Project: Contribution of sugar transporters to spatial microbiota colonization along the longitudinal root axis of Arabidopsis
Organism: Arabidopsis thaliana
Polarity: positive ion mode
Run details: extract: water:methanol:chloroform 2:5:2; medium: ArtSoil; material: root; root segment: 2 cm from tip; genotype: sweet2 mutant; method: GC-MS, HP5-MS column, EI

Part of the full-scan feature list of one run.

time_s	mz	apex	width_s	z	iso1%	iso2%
542	116.0	2.5e3	2	-	-	-
542	218.0	1.7e3	1	-	-	-
542	172.0	4.7e3	1	-	-	-
542	173.0	3.0e3	1	-	-	-
542	61.0	2.4e3	4	-	-	-
542	156.1	2.2e3	2	-	-	-
542	111.0	1.7e3	2	-	-	-
543	183.0	4.3e3	1	-	-	-
543	109.0	1.9e3	1	-	-	-
543	209.0	1.5e3	13	1	22	-
543	155.0	9.7e2	2	-	-	-
543	68.0	1.5e3	2	-	-	-
543	81.0	1.2e3	3	-	-	-
544	177.0	1.1e3	3	-	-	-
545	98.0	2.0e3	2	-	-	-
545	175.0	1.6e3	2	-	-	-
545	266.9	1.4e3	2	-	-	-
545	163.0	1.3e3	1	-	-	-
545	345.0	1.7e3	1	-	-	-
545	250.9	1.7e3	2	1	22	-
545	192.9	1.2e3	2	-	-	-
546	310.9	1.8e3	2	-	-	-
546	248.9	1.1e3	2	-	-	-
546	328.0	1.3e3	2	-	-	-
546	116.0	7.0e3	2	-	-	-
546	101.0	2.6e3	2	-	-	-
546	240.0	1.8e3	1	-	-	-
546	144.0	2.3e3	1	-	-	-
548	70.0	2.6e3	2	-	-	-
548	99.0	1.6e3	2	-	-	-
548	185.0	1.5e3	2	-	-	-
548	155.1	1.1e3	2	-	-	-
548	85.1	6.2e3	1	-	-	-
548	113.0	3.9e3	2	1	17	-
548	83.1	2.5e3	1	-	-	-
548	84.1	2.2e3	2	-	-	-
548	203.0	1.8e3	2	-	-	-
548	254.1	4.4e3	1	1	28	15
548	201.0	1.3e3	2	-	-	-
549	239.0	1.9e3	2	-	-	-
549	151.0	1.1e3	3	-	-	-
549	180.0	3.8e3	2	1	20	11
549	136.0	1.4e3	2	-	-	-
550	140.0	1.0e3	3	-	-	-
552	98.0	1.6e3	2	-	-	-
552	129.0	1.6e3	2	-	-	-
552	83.0	1.2e3	2	-	-	-
552	341.0	1.8e3	2	-	-	-
552	429.1	1.1e3	1	1	40	-
553	221.0	2.3e3	2	-	-	-
553	183.0	2.5e3	2	-	-	-
554	71.0	2.7e3	3	-	-	-
554	189.0	5.0e3	2	-	-	-
554	85.0	2.0e3	3	-	-	-
554	264.9	1.1e3	1	-	-	-
555	115.0	5.0e3	2	-	-	-
555	281.0	3.8e3	2	1	26	20
555	248.9	1.3e3	1	-	-	-
555	411.1	1.3e3	1	-	-	-
555	114.0	1.5e3	2	-	-	-
555	188.0	1.2e3	2	-	-	-
556	129.0	2.0e3	2	-	-	-
556	116.0	4.7e3	2	-	-	-
556	202.0	2.7e3	1	1	22	-
556	179.0	2.2e3	2	-	-	-
556	144.0	2.2e3	1	-	-	-
556	200.0	1.0e3	2	1	21	-
556	100.0	4.8e3	2	-	-	-
556	186.0	1.8e3	2	1	23	-
557	102.0	4.1e3	2	-	-	-
557	175.0	1.3e3	2	-	-	-
557	103.0	7.3e3	2	1	14	-
557	133.0	6.0e3	2	-	-	-
557	205.1	5.1e3	1	1	21	-
557	307.0	2.2e3	2	-	-	-
557	217.0	1.4e3	2	-	-	-
557	117.0	5.0e3	3	-	-	-
557	101.0	2.9e3	3	-	-	-
557	183.0	1.7e3	2	-	-	-
558	341.0	3.7e3	2	1	35	26
558	222.0	1.9e3	1	-	-	-
558	429.0	2.0e3	2	1	34	-
558	88.9	1.7e3	3	-	-	-
558	95.0	1.5e3	2	-	-	-
559	199.0	1.2e3	2	-	-	-
559	227.0	1.6e3	1	-	-	-
559	172.0	9.6e2	1	-	-	-
559	285.1	4.5e3	1	1	15	12
559	86.0	2.5e3	2	-	-	-
559	174.1	2.4e3	2	-	-	-
561	241.0	3.1e3	2	-	-	-
561	99.0	1.8e3	2	-	-	-
561	113.0	1.6e3	2	-	-	-
561	255.0	2.5e3	1	-	-	-
561	256.0	2.0e3	1	-	-	-
561	242.0	1.1e3	1	-	-	-
562	143.0	1.9e3	2	-	-	-
562	83.0	1.1e3	3	-	-	-
563	341.0	4.4e3	1	1	29	25
563	429.1	1.4e3	2	-	-	-
564	281.0	1.1e3	1	-	-	-
564	165.9	1.3e3	1	-	-	-
565	81.0	1.4e3	3	-	-	-
565	170.0	1.1e3	2	-	-	-
565	103.0	4.8e3	2	-	-	-
565	87.9	1.2e3	2	-	-	-
565	204.9	1.1e3	2	-	-	-
566	192.9	1.5e3	2	-	-	-
566	340.9	1.0e3	5	-	-	-
566	91.0	2.2e3	3	-	-	-
567	355.1	5.7e3	1	-	-	-
567	128.9	1.9e3	2	-	-	-
567	357.0	1.5e3	2	1	30	-
567	339.0	9.8e2	1	-	-	-
567	281.0	7.1e3	2	-	-	-
567	266.9	5.7e3	2	-	-	-
567	443.2	4.5e3	1	1	47	27
567	282.0	2.4e3	2	-	-	-
567	356.1	2.4e3	1	-	-	-
567	283.0	1.4e3	2	-	-	-
567	268.9	1.4e3	2	1	23	-
567	217.0	1.9e3	2	-	-	-
567	268.0	1.9e3	2	-	-	-
567	81.9	1.1e3	2	-	-	-
568	279.0	1.0e3	2	-	-	-
569	225.0	1.2e3	2	-	-	-
570	171.1	3.0e3	2	-	-	-
570	61.0	2.6e3	2	-	-	-
570	81.1	9.1e3	2	-	-	-
570	143.0	2.6e3	2	-	-	-
570	119.0	2.3e3	3	-	-	-
570	101.0	1.8e3	3	-	-	-
570	172.1	1.2e3	2	-	-	-
571	67.0	9.0e3	2	-	-	-
571	86.1	5.2e3	2	-	-	-
571	68.1	3.4e3	2	-	-	-
571	141.1	2.4e3	2	-	-	-
571	187.0	2.4e3	2	-	-	-
571	105.0	2.3e3	5	-	-	-
571	153.1	2.3e3	2	-	-	-
571	93.0	1.8e3	2	-	-	-
571	185.0	1.6e3	2	-	-	-
571	139.1	1.6e3	1	-	-	-
571	173.0	1.2e3	1	-	-	-
571	65.0	1.1e3	3	-	-	-
571	157.1	7.5e3	1	1	20	25
571	125.0	1.2e3	2	-	-	-
571	169.1	1.1e3	2	-	-	-
572	239.9	1.0e3	1	-	-	-
573	241.0	3.3e3	1	1	26	12
575	151.0	1.8e3	2	-	-	-
575	209.0	1.7e3	10	-	-	-
575	174.0	2.1e3	2	-	-	-
576	91.0	6.2e3	2	-	-	-
576	65.0	2.3e3	2	-	-	-
576	89.0	1.9e3	2	-	-	-
576	133.0	5.8e3	2	-	-	-
576	117.0	5.0e3	2	-	-	-
576	208.0	4.3e3	2	-	-	-
576	216.0	3.9e3	2	-	-	-
576	101.0	3.5e3	2	-	-	-
576	191.0	2.5e3	2	-	-	-
576	85.0	1.9e3	3	-	-	-
576	118.0	1.8e3	2	-	-	-
576	217.0	1.7e3	2	-	-	-
576	86.0	1.5e3	3	-	-	-
576	89.9	1.1e3	2	-	-	-
576	192.0	1.0e3	1	-	-	-
576	278.1	8.1e3	2	1	31	17
576	116.0	5.8e3	2	-	-	-
576	189.0	5.6e3	1	-	-	-
576	306.1	5.3e3	1	1	29	18
576	103.0	3.9e3	2	-	-	-
576	114.0	3.3e3	1	-	-	-
576	146.1	2.7e3	2	-	-	-
576	115.0	2.6e3	2	-	-	-
576	221.0	2.2e3	2	-	-	-
576	190.0	1.9e3	2	-	-	-
576	102.0	1.6e3	2	-	-	-
576	172.0	1.1e3	2	-	-	-
576	202.0	1.1e3	1	-	-	-
576	132.0	4.0e3	2	-	-	-
576	163.0	1.6e3	2	-	-	-
576	173.0	1.4e3	2	-	-	-
576	144.0	1.2e3	2	-	-	-
576	103.9	1.0e3	2	-	-	-
577	185.0	1.0e3	2	-	-	-
578	221.0	4.4e3	2	1	27	19
578	266.9	1.9e3	1	-	-	-
578	230.1	1.4e3	1	-	-	-
578	281.9	1.2e3	2	-	-	-
579	355.0	1.5e3	2	1	39	-
579	281.0	3.0e3	2	-	-	-
579	443.0	1.0e3	2	-	-	-
579	255.0	1.8e3	2	-	-	-
580	129.0	2.9e3	2	-	-	-
583	201.9	1.1e3	2	-	-	-
583	243.0	9.8e2	2	-	-	-
585	247.0	1.1e3	2	-	-	-
587	136.0	1.4e3	2	-	-	-
